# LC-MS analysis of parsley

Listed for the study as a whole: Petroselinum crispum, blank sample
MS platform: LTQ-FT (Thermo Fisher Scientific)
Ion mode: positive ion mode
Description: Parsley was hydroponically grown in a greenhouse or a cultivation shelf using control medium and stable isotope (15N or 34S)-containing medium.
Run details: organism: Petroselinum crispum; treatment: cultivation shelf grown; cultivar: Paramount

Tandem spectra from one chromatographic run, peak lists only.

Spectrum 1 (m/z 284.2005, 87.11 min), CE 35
# m/z | rel. int. (%)
122.0988 | 2
129.9888 | 24
155.9838 | 34
156.9987 | 100
158.0778 | 10
168.0154 | 4
170.0483 | 3
172.1286 | 3
174.0636 | 2
184.1649 | 3
185.1078 | 3
186.1077 | 9
199.2108 | 8
200.0892 | 9
242.2451 | 6
243.0338 | 2
254.2344 | 5
256.2208 | 36
266.2427 | 10

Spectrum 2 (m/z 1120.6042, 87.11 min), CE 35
# m/z | rel. int. (%)
496.6018 | 40
546.8843 | 54
561.3318 | 22
694.3328 | 52
701.6696 | 21
766.2473 | 21
785.7856 | 90
811.0667 | 22
812.3701 | 100
838.6196 | 61
854.4188 | 100
862.7169 | 96
879.6335 | 20
900.4967 | 83
934.6561 | 32
948.2533 | 24
978.7280 | 36
1003.6433 | 92
1019.7244 | 36
1034.7794 | 58
1036.5063 | 69
1040.9014 | 51
1074.7229 | 64
1077.0133 | 80
1083.3137 | 52
1101.9529 | 30
1102.8120 | 83

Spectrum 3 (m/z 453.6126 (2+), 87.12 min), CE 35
# m/z | rel. int. (%)
202.1813 | 5
203.1076 | 2
298.3136 | 5
309.4329 | 2
317.6328 | 3
393.4072 | 5
398.7063 | 4
408.2630 | 3
411.9733 | 55
413.1160 | 3
417.2945 | 3
419.1979 | 4
423.1104 | 3
425.2172 | 3
429.6587 | 13
432.7655 | 100
433.7863 | 2
435.3509 | 18
436.3360 | 6
440.0725 | 3
441.1596 | 7

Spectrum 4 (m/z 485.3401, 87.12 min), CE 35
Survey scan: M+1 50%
# m/z | rel. int. (%)
202.9627 | 14
217.1380 | 10
221.1108 | 9
231.1947 | 10
243.0035 | 13
245.2378 | 8
257.1958 | 9
259.2124 | 9
261.1804 | 8
271.1928 | 10
273.1543 | 10
289.2012 | 8
315.3130 | 9
325.2389 | 9
329.2444 | 9
331.3134 | 10
333.3419 | 9
339.2520 | 8
341.3137 | 18
343.2965 | 23
345.3218 | 11
357.3093 | 22
359.3704 | 15
369.2402 | 13
373.4462 | 18
383.4466 | 16
385.2357 | 9
386.3106 | 14
387.3476 | 35
401.4815 | 12
429.3707 | 12
443.3746 | 9
449.4821 | 13
451.5081 | 15
457.4381 | 44
467.3609 | 100

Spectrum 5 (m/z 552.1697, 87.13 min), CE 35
# m/z | rel. int. (%)
202.9445 | 6
271.1033 | 4
315.1890 | 2
349.2280 | 2
357.8646 | 3
383.1733 | 2
392.2053 | 2
416.2657 | 2
417.0352 | 3
450.1024 | 11
484.0027 | 27
484.6502 | 6
518.1414 | 100
533.3631 | 3
534.2954 | 3

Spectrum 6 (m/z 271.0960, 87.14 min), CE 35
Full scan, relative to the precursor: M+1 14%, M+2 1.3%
# m/z | rel. int. (%)
203.0248 | 100

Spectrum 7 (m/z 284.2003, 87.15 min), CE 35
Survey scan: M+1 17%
# m/z | rel. int. (%)
122.0766 | 2
129.9696 | 23
155.9996 | 30
157.0318 | 100
158.0253 | 10
168.1437 | 6
170.0872 | 3
172.0947 | 4
174.0082 | 2
184.0759 | 2
185.0956 | 4
186.1198 | 9
198.0646 | 3
199.1151 | 6
200.1375 | 12
214.1945 | 3
242.2253 | 4
254.1854 | 6
256.1716 | 35
266.1503 | 10

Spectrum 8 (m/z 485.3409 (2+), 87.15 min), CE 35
# m/z | rel. int. (%)
215.0553 | 11
217.1260 | 9
229.2156 | 10
233.1784 | 11
243.1020 | 11
245.1444 | 13
257.1975 | 12
259.2479 | 14
261.1480 | 11
271.2791 | 13
315.2564 | 9
317.2024 | 12
331.2942 | 10
339.3527 | 16
341.4007 | 18
343.2847 | 28
345.2887 | 9
349.1686 | 11
357.3476 | 22
359.2854 | 36
368.5031 | 12
369.3895 | 9
371.1171 | 9
373.2782 | 21
386.4470 | 21
387.4481 | 26
400.5763 | 10
401.5102 | 16
416.9259 | 10
429.3365 | 18
439.4487 | 12
449.5483 | 9
450.5544 | 15
451.3178 | 9
457.4613 | 33
467.3234 | 100

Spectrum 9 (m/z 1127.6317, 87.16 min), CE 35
# m/z | rel. int. (%)
399.2290 | 21
404.1984 | 24
496.8500 | 20
551.1313 | 40
557.2009 | 28
572.4373 | 51
589.7809 | 12
597.9874 | 13
673.4904 | 25
685.5115 | 24
699.8600 | 18
711.3627 | 51
784.5488 | 22
815.4850 | 31
817.7002 | 9
820.7833 | 49
831.4283 | 76
845.6836 | 22
874.6383 | 14
901.2206 | 19
940.4004 | 29
946.5210 | 56
963.8909 | 35
1026.7371 | 19
1029.8757 | 56
1030.7512 | 33
1038.8580 | 8
1048.7241 | 56
1051.4072 | 47
1073.6411 | 26
1077.1575 | 12
1083.0764 | 22
1088.2417 | 30
1089.2072 | 27
1094.7441 | 19
1109.6353 | 100

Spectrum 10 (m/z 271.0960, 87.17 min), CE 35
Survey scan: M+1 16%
# m/z | rel. int. (%)
202.9964 | 100

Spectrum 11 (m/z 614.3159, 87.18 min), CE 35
# m/z | rel. int. (%)
303.0004 | 11
311.3381 | 11
331.1492 | 11
343.0815 | 11
364.9571 | 8
368.4040 | 9
371.2351 | 9
373.3638 | 16
379.1655 | 10
385.4644 | 9
409.2675 | 11
411.4217 | 10
415.4340 | 9
424.2249 | 10
435.4524 | 13
444.9504 | 12
458.2562 | 8
462.0800 | 17
478.4556 | 100
479.2075 | 64
508.2034 | 9
515.4418 | 9
521.4848 | 10
528.0429 | 12
543.6460 | 9
545.6672 | 9
550.2974 | 18
556.1773 | 8
558.5047 | 10
567.4531 | 15
573.2787 | 19
577.4849 | 14
595.4740 | 90
596.4904 | 46
597.4423 | 11
598.5132 | 11

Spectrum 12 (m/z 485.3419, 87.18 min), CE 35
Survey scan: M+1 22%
# m/z | rel. int. (%)
203.0855 | 11
217.1723 | 9
231.1630 | 11
233.0002 | 12
241.2350 | 16
243.1591 | 11
259.2951 | 10
271.1138 | 21
273.2199 | 8
281.3149 | 10
301.0055 | 14
317.3746 | 9
331.3263 | 10
339.2872 | 9
341.3583 | 10
343.3035 | 38
345.2885 | 14
351.2380 | 8
357.2268 | 20
359.3819 | 20
369.2977 | 11
373.3470 | 14
386.2984 | 25
387.3867 | 23
400.8038 | 15
401.4182 | 9
415.2088 | 9
417.0378 | 16
429.4897 | 16
439.3841 | 21
449.4159 | 14
450.3336 | 23
451.2332 | 16
456.9962 | 14
467.3683 | 100
468.3906 | 14

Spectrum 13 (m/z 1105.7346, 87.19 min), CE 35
# m/z | rel. int. (%)
334.3974 | 10
427.3237 | 40
502.2425 | 55
503.6609 | 15
691.9597 | 22
738.6156 | 37
782.9186 | 15
789.5974 | 55
808.5543 | 26
813.5880 | 25
825.4070 | 14
826.1594 | 15
872.2491 | 17
876.4609 | 37
891.3199 | 11
902.3015 | 24
933.5713 | 59
943.9769 | 63
970.5337 | 26
993.2358 | 9
1029.6494 | 63
1035.7412 | 46
1059.6918 | 58
1061.0668 | 18
1062.0580 | 100
1070.0227 | 15
1087.8612 | 95

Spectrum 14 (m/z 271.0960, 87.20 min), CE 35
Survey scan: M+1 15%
# m/z | rel. int. (%)
202.9915 | 100

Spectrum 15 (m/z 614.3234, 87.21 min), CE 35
# m/z | rel. int. (%)
275.2973 | 7
333.3671 | 6
337.3701 | 6
343.7271 | 8
412.9357 | 8
415.8414 | 7
428.9268 | 6
435.4541 | 6
444.8406 | 7
460.3901 | 8
469.7883 | 11
470.8376 | 7
478.3777 | 100
479.3804 | 8
483.5037 | 8
490.1490 | 7
493.1329 | 10
513.9385 | 16
521.3922 | 8
528.0588 | 13
539.3812 | 10
540.2519 | 8
544.8563 | 6
546.0159 | 18
553.3940 | 18
555.4283 | 16
563.8432 | 6
568.2659 | 9
572.7515 | 7
577.3697 | 11
582.0927 | 17
586.7913 | 9
590.9315 | 8
595.4009 | 62
596.4632 | 36
597.5112 | 7

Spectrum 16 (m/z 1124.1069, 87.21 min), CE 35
# m/z | rel. int. (%)
321.2349 | 16
405.3168 | 45
435.4362 | 27
481.3400 | 45
505.1812 | 11
526.4814 | 37
584.5013 | 12
610.2932 | 18
629.3011 | 12
651.0633 | 9
655.1602 | 45
722.1006 | 28
727.5728 | 36
780.1974 | 9
821.4016 | 38
839.3918 | 39
841.6416 | 35
845.7091 | 53
871.2360 | 41
873.7794 | 52
880.2067 | 72
917.4988 | 28
938.1370 | 21
961.7369 | 44
976.3857 | 12
991.1196 | 18
993.8739 | 15
1011.2534 | 17
1019.4775 | 22
1035.6160 | 42
1037.9869 | 26
1077.8894 | 10
1087.0240 | 12
1092.3062 | 35
1105.3472 | 100
1106.0513 | 42

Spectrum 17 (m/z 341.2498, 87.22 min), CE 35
# m/z | rel. int. (%)
121.0497 | 4
135.1148 | 4
157.0919 | 2
173.0928 | 3
187.1573 | 2
245.1726 | 2
247.3091 | 7
259.1738 | 2
295.2628 | 2
299.2315 | 4
300.0286 | 3
305.2368 | 4
313.3344 | 2
323.2434 | 100

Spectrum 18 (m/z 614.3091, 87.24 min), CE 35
# m/z | rel. int. (%)
203.0679 | 8
312.3218 | 13
319.3357 | 9
343.7322 | 13
369.3499 | 9
371.8757 | 12
385.0678 | 13
405.2628 | 22
416.3346 | 13
429.3412 | 10
435.0148 | 17
461.3297 | 8
466.2471 | 10
472.4362 | 9
478.0473 | 40
478.8884 | 77
487.3969 | 18
494.6820 | 9
515.5689 | 21
525.4251 | 11
527.3097 | 12
539.4515 | 23
546.0997 | 10
546.9451 | 14
552.4737 | 11
555.5578 | 10
567.4481 | 9
568.2700 | 19
570.5104 | 10
572.5048 | 12
577.5536 | 20
585.3638 | 11
595.5544 | 100
596.5518 | 59
597.3738 | 13
605.5706 | 11

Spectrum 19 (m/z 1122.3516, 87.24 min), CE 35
# m/z | rel. int. (%)
330.9335 | 4
442.3173 | 10
445.3787 | 3
481.5239 | 7
591.9668 | 3
667.0949 | 15
678.0408 | 4
743.8877 | 2
749.3247 | 3
766.2943 | 9
767.0989 | 8
769.7968 | 3
778.1357 | 9
781.3889 | 3
820.5153 | 7
842.9537 | 5
858.1022 | 5
863.6763 | 2
877.8409 | 19
878.9089 | 27
885.4302 | 4
890.1146 | 34
891.2150 | 17
966.6277 | 5
971.6250 | 8
974.0652 | 3
987.6644 | 3
990.1221 | 100
991.1835 | 39
1061.5817 | 4
1076.0447 | 5
1104.8912 | 3

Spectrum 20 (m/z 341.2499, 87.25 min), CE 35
# m/z | rel. int. (%)
121.1491 | 3
135.0838 | 4
149.1109 | 3
156.9863 | 2
173.0899 | 3
187.0691 | 2
242.9373 | 2
245.2542 | 2
247.3038 | 5
299.2240 | 4
305.2643 | 3
323.2250 | 100

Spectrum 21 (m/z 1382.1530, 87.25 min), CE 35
# m/z | rel. int. (%)
1006.5995 | 100
1014.0786 | 51
1195.6234 | 60
1247.6818 | 41
1309.5322 | 26
1352.6066 | 75
1363.4065 | 51

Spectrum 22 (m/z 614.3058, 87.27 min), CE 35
# m/z | rel. int. (%)
269.3365 | 12
282.7496 | 13
347.3809 | 13
385.4481 | 12
425.2061 | 14
427.1603 | 21
436.1250 | 16
441.3256 | 12
451.3606 | 11
469.4255 | 19
471.4205 | 14
478.3915 | 86
485.4582 | 19
489.6769 | 13
498.4425 | 18
500.7014 | 13
508.3799 | 12
524.4846 | 14
525.3156 | 11
539.2447 | 14
545.7605 | 12
553.3552 | 12
555.3472 | 11
556.8542 | 17
561.3342 | 15
567.4739 | 32
568.3579 | 18
569.3423 | 12
571.3782 | 20
573.1879 | 14
578.1627 | 29
579.7697 | 16
581.2120 | 14
595.3941 | 100
596.4319 | 98
597.2978 | 23

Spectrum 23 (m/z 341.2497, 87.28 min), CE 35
# m/z | rel. int. (%)
120.9477 | 5
135.1022 | 4
149.1203 | 2
157.0160 | 2
172.9346 | 3
243.2200 | 2
245.1969 | 2
247.1962 | 8
259.0897 | 2
299.2917 | 3
300.0974 | 3
305.2523 | 5
323.2263 | 100

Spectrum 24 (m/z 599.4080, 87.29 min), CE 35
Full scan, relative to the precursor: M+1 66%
# m/z | rel. int. (%)
207.1174 | 5
209.1926 | 6
211.1684 | 5
221.1319 | 24
235.1380 | 4
247.1134 | 4
281.2061 | 8
286.3107 | 5
287.1968 | 5
299.2586 | 7
311.2538 | 8
327.3233 | 5
353.3213 | 6
377.4352 | 9
387.3598 | 5
391.3908 | 12
399.3390 | 5
419.4573 | 4
423.2228 | 7
429.4761 | 8
441.2108 | 9
462.4224 | 8
463.6847 | 46
464.3342 | 6
493.2573 | 10
507.4944 | 100
525.4394 | 8
530.2392 | 8
553.2719 | 9
563.6600 | 13
564.7868 | 6
567.0720 | 6
567.6801 | 5
580.7881 | 20
581.5230 | 73
582.6486 | 7

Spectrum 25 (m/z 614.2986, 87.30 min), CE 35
# m/z | rel. int. (%)
203.1510 | 20
265.1770 | 12
311.2910 | 11
337.2111 | 23
344.3324 | 13
369.3863 | 21
371.1486 | 11
371.7744 | 11
387.3988 | 10
399.1260 | 10
425.4112 | 10
442.9866 | 11
463.1953 | 13
477.7109 | 12
479.4864 | 16
484.9374 | 18
510.4869 | 11
526.3824 | 24
544.2675 | 16
545.2106 | 17
550.0109 | 14
553.8792 | 13
554.8038 | 15
555.7292 | 11
567.7932 | 20
568.4776 | 22
569.9646 | 17
577.6719 | 36
579.6169 | 22
581.0698 | 21
581.8284 | 15
585.4355 | 27
593.8828 | 11
595.4420 | 100
596.4135 | 87
597.3406 | 12

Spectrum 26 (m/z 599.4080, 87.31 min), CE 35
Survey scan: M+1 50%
# m/z | rel. int. (%)
181.1246 | 6
191.0390 | 5
207.2207 | 8
209.2552 | 10
221.2096 | 57
223.2059 | 7
233.0291 | 11
247.1877 | 5
273.3316 | 9
281.2209 | 7
285.2843 | 6
287.0655 | 5
295.2549 | 6
311.2211 | 6
333.3294 | 5
341.3609 | 7
364.2341 | 9
372.8330 | 5
391.2498 | 25
399.4039 | 7
401.1698 | 7
417.3527 | 5
429.8954 | 15
441.3519 | 8
462.3586 | 7
463.6728 | 44
489.5864 | 7
493.2939 | 5
500.9515 | 6
507.4169 | 100
539.6145 | 7
541.3879 | 5
555.0436 | 6
563.6118 | 12
580.5454 | 17
581.5913 | 90

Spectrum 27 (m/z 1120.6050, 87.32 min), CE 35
# m/z | rel. int. (%)
499.6641 | 46
611.2158 | 38
685.7363 | 24
733.4411 | 56
763.9456 | 39
767.8712 | 15
794.5795 | 15
820.7463 | 41
835.6937 | 44
838.0037 | 10
857.5029 | 62
863.3032 | 99
887.9275 | 16
912.5007 | 41
927.7339 | 19
965.0516 | 20
990.1161 | 66
1023.3782 | 43
1039.2115 | 13
1076.6221 | 97
1101.6082 | 100
1102.5503 | 12
1116.9373 | 8

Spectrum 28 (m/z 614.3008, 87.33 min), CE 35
# m/z | rel. int. (%)
269.2985 | 8
287.1973 | 9
311.2058 | 16
319.3615 | 10
323.3420 | 11
353.4061 | 10
358.4362 | 12
375.1956 | 9
431.3618 | 9
434.9241 | 15
436.1577 | 13
458.7969 | 8
465.3702 | 10
467.2994 | 10
471.0483 | 8
477.9010 | 9
478.7432 | 50
501.4796 | 8
504.4332 | 9
521.5078 | 20
539.5061 | 8
540.5170 | 17
542.4151 | 10
543.6035 | 8
552.5739 | 9
553.4092 | 8
554.9610 | 13
557.3442 | 8
568.4362 | 10
573.0634 | 10
577.4432 | 21
578.5342 | 16
579.6166 | 9
595.4800 | 100
596.3064 | 70
597.2310 | 11

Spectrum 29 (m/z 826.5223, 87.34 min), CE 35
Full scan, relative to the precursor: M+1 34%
# m/z | rel. int. (%)
270.9480 | 28
272.1182 | 22
489.2153 | 16
502.2376 | 21
539.5929 | 21
540.5805 | 23
545.8008 | 16
548.2770 | 41
555.8710 | 24
611.6868 | 31
627.6196 | 20
629.5472 | 16
639.8319 | 19
654.3223 | 24
655.7186 | 30
657.4911 | 15
659.5750 | 13
669.6830 | 13
681.4336 | 14
684.7794 | 48
689.4083 | 16
691.8292 | 14
699.7890 | 20
728.7106 | 19
739.0698 | 22
740.8538 | 17
762.0150 | 16
773.6805 | 19
780.1641 | 22
790.3026 | 14
794.5268 | 100
801.9877 | 23
804.8108 | 20
807.5646 | 45
808.5779 | 40
817.0546 | 14

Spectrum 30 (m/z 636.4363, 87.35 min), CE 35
# m/z | rel. int. (%)
209.1212 | 14
221.0835 | 16
225.2126 | 34
233.1543 | 30
239.2762 | 16
256.7467 | 15
286.9158 | 21
297.1783 | 24
325.2675 | 11
361.1247 | 14
393.3611 | 16
428.1974 | 18
432.3314 | 15
434.8917 | 22
445.3889 | 20
449.7631 | 16
463.2147 | 20
465.7372 | 12
470.1559 | 14
478.1735 | 12
490.2183 | 16
493.3033 | 20
494.6047 | 11
508.5037 | 16
538.1385 | 17
564.5905 | 12
575.5239 | 17
589.2676 | 11
590.4770 | 12
591.3804 | 20
592.2138 | 12
599.7706 | 26
600.4072 | 100
603.7733 | 12
617.5543 | 90
618.4371 | 92

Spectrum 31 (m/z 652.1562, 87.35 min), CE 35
# m/z | rel. int. (%)
271.0537 | 100
272.1287 | 18
403.2808 | 2
433.1916 | 3
475.1115 | 3
519.1215 | 57
520.2519 | 20
565.1198 | 7
633.5466 | 6
634.6393 | 4

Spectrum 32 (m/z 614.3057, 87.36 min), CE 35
# m/z | rel. int. (%)
276.0017 | 11
287.1512 | 9
329.6682 | 9
348.0187 | 11
381.2338 | 11
385.2942 | 13
434.7615 | 9
444.5345 | 14
449.9991 | 10
463.3300 | 10
465.3375 | 9
469.2866 | 18
478.7437 | 29
482.2162 | 15
486.0015 | 11
499.3077 | 10
505.2686 | 10
512.5532 | 13
525.4778 | 17
532.6704 | 9
539.5640 | 11
541.8466 | 9
550.8491 | 17
554.3580 | 9
557.4792 | 11
559.3854 | 10
562.7169 | 9
567.5036 | 27
572.6474 | 15
577.5906 | 30
581.6660 | 23
582.7444 | 20
586.6865 | 17
595.3532 | 100
596.4958 | 78
606.2609 | 11

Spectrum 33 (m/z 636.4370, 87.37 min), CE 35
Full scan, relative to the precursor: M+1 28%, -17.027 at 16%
# m/z | rel. int. (%)
197.1948 | 11
197.9494 | 9
207.1194 | 18
209.0959 | 10
221.1742 | 9
225.2606 | 9
233.1023 | 15
237.1784 | 17
275.0154 | 10
286.1870 | 14
287.2492 | 12
303.1160 | 11
305.2972 | 9
327.7041 | 11
363.2760 | 9
429.6543 | 12
435.1646 | 10
438.3317 | 9
449.8099 | 10
463.2790 | 9
508.3143 | 23
520.5603 | 10
533.4805 | 9
538.4294 | 14
549.2133 | 19
553.1607 | 9
562.5521 | 12
564.5135 | 10
577.3744 | 11
578.7960 | 9
582.5534 | 17
591.5518 | 13
600.3956 | 100
617.6613 | 51
618.4819 | 70
619.4570 | 16

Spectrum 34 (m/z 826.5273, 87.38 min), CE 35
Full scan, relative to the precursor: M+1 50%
# m/z | rel. int. (%)
270.9666 | 15
272.3374 | 25
312.2366 | 18
385.4341 | 11
389.0380 | 19
415.9183 | 19
438.4036 | 11
452.0364 | 14
488.9431 | 17
491.4182 | 22
515.3118 | 11
527.3633 | 26
539.5199 | 12
541.5706 | 16
582.8177 | 32
611.2487 | 34
642.4551 | 12
643.6047 | 15
646.2488 | 25
658.5654 | 16
663.7120 | 15
682.4832 | 14
702.2090 | 16
711.3424 | 12
730.6801 | 13
761.7065 | 16
765.7245 | 18
767.3009 | 12
773.4877 | 15
780.0453 | 18
780.7929 | 23
789.5749 | 15
790.8030 | 33
794.5497 | 68
808.4734 | 100
816.6136 | 20

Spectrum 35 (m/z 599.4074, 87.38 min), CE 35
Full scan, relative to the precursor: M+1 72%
# m/z | rel. int. (%)
207.1597 | 14
221.1583 | 55
222.1863 | 9
247.1285 | 6
263.0692 | 6
277.2495 | 7
281.1895 | 7
287.3386 | 7
291.1474 | 6
293.2401 | 6
299.1075 | 8
328.9411 | 7
355.2921 | 9
359.3305 | 7
364.4402 | 7
377.4387 | 7
389.3146 | 6
391.3456 | 10
419.3684 | 7
427.1840 | 11
459.3017 | 6
464.5536 | 11
490.5143 | 8
507.4327 | 100
508.4988 | 39
525.6776 | 6
539.7410 | 7
543.4067 | 9
544.5180 | 7
554.3904 | 10
563.5475 | 22
564.7733 | 9
565.7368 | 8
581.4828 | 78
582.5115 | 65
583.4848 | 14

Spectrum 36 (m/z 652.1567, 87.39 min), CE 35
# m/z | rel. int. (%)
271.1252 | 100
272.1695 | 16
403.2782 | 3
433.1520 | 5
475.1190 | 3
519.1678 | 71
520.2349 | 14
565.1310 | 6
633.4421 | 7
634.4724 | 2

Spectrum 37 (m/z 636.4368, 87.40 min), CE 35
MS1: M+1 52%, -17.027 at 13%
# m/z | rel. int. (%)
205.0975 | 10
207.0697 | 10
221.1558 | 10
223.2653 | 13
225.0395 | 17
232.9819 | 10
234.1454 | 9
245.1978 | 9
249.2602 | 10
264.2221 | 11
277.1767 | 13
287.2261 | 15
367.3899 | 10
376.3044 | 12
391.4460 | 10
412.2822 | 11
439.6793 | 10
447.4174 | 9
475.3298 | 9
481.4600 | 12
490.2095 | 22
493.1664 | 16
494.2289 | 11
507.9991 | 15
508.7247 | 13
521.3909 | 9
523.9257 | 10
542.4271 | 12
582.5640 | 13
591.5195 | 13
600.3579 | 100
617.0753 | 11
617.8100 | 78
618.5649 | 67
619.5215 | 20
620.3721 | 8

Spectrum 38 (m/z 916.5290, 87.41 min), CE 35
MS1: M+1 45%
# m/z | rel. int. (%)
331.1567 | 16
332.1755 | 10
404.2236 | 13
430.4020 | 16
489.0853 | 19
545.4950 | 10
615.7180 | 13
617.4092 | 11
622.3483 | 15
672.9936 | 13
679.8210 | 10
682.5608 | 24
683.3646 | 22
695.4140 | 17
701.7272 | 19
717.6224 | 16
718.8553 | 10
731.5676 | 39
734.3474 | 13
736.2396 | 18
741.8237 | 14
743.7666 | 11
770.3475 | 10
782.3477 | 15
785.7482 | 11
789.7461 | 13
790.7237 | 12
799.5849 | 17
802.3514 | 18
841.7006 | 10
853.5512 | 9
868.8513 | 16
870.1586 | 21
871.7395 | 11
897.7003 | 100
898.6628 | 69

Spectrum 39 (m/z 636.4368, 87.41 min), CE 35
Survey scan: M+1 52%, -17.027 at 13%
# m/z | rel. int. (%)
199.2061 | 10
221.1157 | 17
233.1817 | 21
245.1718 | 16
252.2630 | 10
286.3173 | 19
287.2963 | 16
289.1583 | 10
292.1343 | 12
299.2732 | 11
312.2363 | 11
331.3301 | 10
340.1303 | 13
385.2960 | 14
393.3807 | 11
428.1871 | 9
441.4770 | 10
461.6627 | 14
490.2880 | 10
491.5161 | 10
520.6680 | 13
524.6554 | 19
561.2289 | 9
573.2878 | 8
574.5115 | 9
576.0052 | 15
577.0846 | 10
582.6443 | 26
591.4841 | 18
593.5820 | 12
600.2873 | 88
601.3441 | 43
604.4479 | 10
613.7632 | 11
618.4869 | 62
619.4350 | 100

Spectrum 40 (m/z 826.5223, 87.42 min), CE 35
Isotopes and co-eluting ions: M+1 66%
# m/z | rel. int. (%)
264.9836 | 21
270.9959 | 7
284.9891 | 9
339.1484 | 7
358.0458 | 10
372.2849 | 7
469.7503 | 10
489.3154 | 10
502.0008 | 8
540.2679 | 8
544.6311 | 7
548.5413 | 20
555.2307 | 13
584.5605 | 10
594.5342 | 14
600.6596 | 13
611.4194 | 19
629.4381 | 23
631.6979 | 14
641.4396 | 7
643.3313 | 23
662.3094 | 15
664.3856 | 33
684.3718 | 8
685.5566 | 8
694.3349 | 7
722.5685 | 11
756.7413 | 7
767.4918 | 20
773.4902 | 10
780.4856 | 21
782.5886 | 15
794.5776 | 100
807.5761 | 22
808.5530 | 86
809.2071 | 8
